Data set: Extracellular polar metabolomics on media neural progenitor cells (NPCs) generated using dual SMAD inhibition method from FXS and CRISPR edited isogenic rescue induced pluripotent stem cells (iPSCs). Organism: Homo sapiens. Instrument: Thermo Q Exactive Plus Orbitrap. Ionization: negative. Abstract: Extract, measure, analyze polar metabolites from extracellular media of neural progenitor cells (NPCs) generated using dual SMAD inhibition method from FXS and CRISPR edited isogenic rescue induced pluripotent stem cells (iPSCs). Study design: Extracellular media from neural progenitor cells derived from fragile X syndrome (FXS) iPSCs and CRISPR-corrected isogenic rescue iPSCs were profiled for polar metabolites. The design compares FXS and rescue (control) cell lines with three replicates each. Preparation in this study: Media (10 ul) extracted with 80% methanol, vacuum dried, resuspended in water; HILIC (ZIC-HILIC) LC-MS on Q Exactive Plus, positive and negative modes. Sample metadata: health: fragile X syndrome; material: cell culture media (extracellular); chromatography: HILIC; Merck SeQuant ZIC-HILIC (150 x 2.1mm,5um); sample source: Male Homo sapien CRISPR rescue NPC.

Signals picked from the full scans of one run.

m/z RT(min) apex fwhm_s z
103.002 0.11 7.0e4 7 -
116.958 0.13 6.6e4 6 -
164.034 0.20 6.6e4 20 -
147.030 0.23 3.3e5 4 -
97.003 0.23 2.2e5 9 -
243.100 0.23 2.1e5 3 -
115.014 0.23 1.9e5 7 -
251.105 0.23 1.7e5 3 -
115.029 0.23 1.7e5 9 -
84.019 0.23 1.6e5 13 -
218.104 0.23 1.5e5 9 -
123.066 0.23 1.5e5 9 -
100.998 0.23 1.5e5 20 -
79.029 0.23 1.4e5 7 -
93.044 0.23 1.4e5 7 -
220.084 0.23 1.2e5 4 -
122.054 0.23 1.1e5 10 -
186.041 0.23 1.1e5 6 -
149.082 0.23 1.1e5 13 -
216.052 0.23 1.0e5 19 -
282.111 0.23 1.0e5 6 -
214.109 0.23 9.9e4 12 -
160.070 0.23 9.7e4 6 -
187.081 0.23 9.5e4 7 -
153.066 0.23 8.9e4 14 -
181.051 0.23 8.9e4 7 -
195.067 0.23 8.3e4 7 -
149.071 0.23 8.3e4 10 -
161.035 0.23 7.8e4 7 -
167.045 0.23 7.6e4 10 -
238.084 0.23 7.4e4 6 -
231.088 0.23 6.9e4 7 -
258.100 0.23 6.7e4 6 -
226.084 0.23 6.7e4 4 -
221.067 0.23 6.5e4 4 -
256.095 0.23 6.3e4 4 -
221.104 0.23 6.0e4 4 -
280.132 0.23 6.0e4 4 -
157.086 0.25 7.8e4 12 -
94.982 0.25 6.5e4 9 -
133.991 0.30 7.3e4 22 -
134.972 0.32 7.1e4 29 -
154.050 0.32 5.9e4 13 -
178.072 0.35 8.4e4 9 -
143.070 0.35 7.8e4 30 -
116.906 0.35 6.5e4 12 -
165.040 0.37 1.0e5 22 -
127.039 0.37 7.6e4 19 -
215.093 0.37 6.6e4 7 -
168.049 0.40 6.2e4 9 -
144.019 0.44 1.1e5 17 -
187.073 0.44 1.0e5 16 -
122.054 0.44 6.1e4 7 -
95.984 0.47 7.0e4 7 -
104.024 0.49 1.3e5 23 -
115.014 0.49 9.1e4 14 -
170.081 0.49 6.4e4 45 -
157.086 0.49 5.9e4 16 -
141.029 0.49 5.9e4 9 -
133.051 0.52 7.5e5 12 -
147.055 0.52 1.1e5 30 -
218.068 0.52 1.0e5 17 -
136.039 0.52 9.5e4 42 -
218.104 0.52 8.5e4 17 -
121.059 0.52 7.5e4 17 -
158.054 0.54 7.8e4 17 -
178.072 0.56 7.4e4 20 -
164.115 0.56 7.0e4 12 -
154.050 0.56 6.2e4 6 -
117.054 0.59 6.4e4 6 -
115.029 0.61 8.9e4 9 -
217.073 0.61 8.9e4 25 -
186.041 0.61 6.7e4 16 -
153.066 0.61 6.5e4 10 -
220.083 0.61 6.4e4 4 -
80.010 0.61 5.9e4 10 -
165.018 0.64 6.0e4 13 -
168.049 0.66 5.9e4 17 -
179.034 0.68 7.8e4 13 -
216.052 0.68 7.1e4 14 -
164.034 0.68 6.8e4 16 -
94.982 0.68 6.3e4 6 -
146.046 0.73 5.8e4 12 -
95.984 0.73 5.8e4 7 -
94.040 0.76 1.2e5 26 -
79.029 0.76 8.7e4 19 -
93.044 0.76 8.3e4 26 -
139.039 0.76 8.2e4 32 -
135.038 0.76 6.8e4 9 -
125.071 0.76 6.4e4 6 -
149.071 0.76 5.9e4 17 -
205.050 0.76 5.8e4 12 -
133.051 0.78 7.2e5 14 -
121.059 0.78 9.1e4 6 -
118.926 0.78 8.6e4 74 -
172.051 0.78 8.4e4 7 -
132.038 0.78 8.3e4 16 -
94.971 0.78 7.6e4 38 -
158.054 0.78 7.5e4 10 -
154.061 0.78 7.3e4 22 -
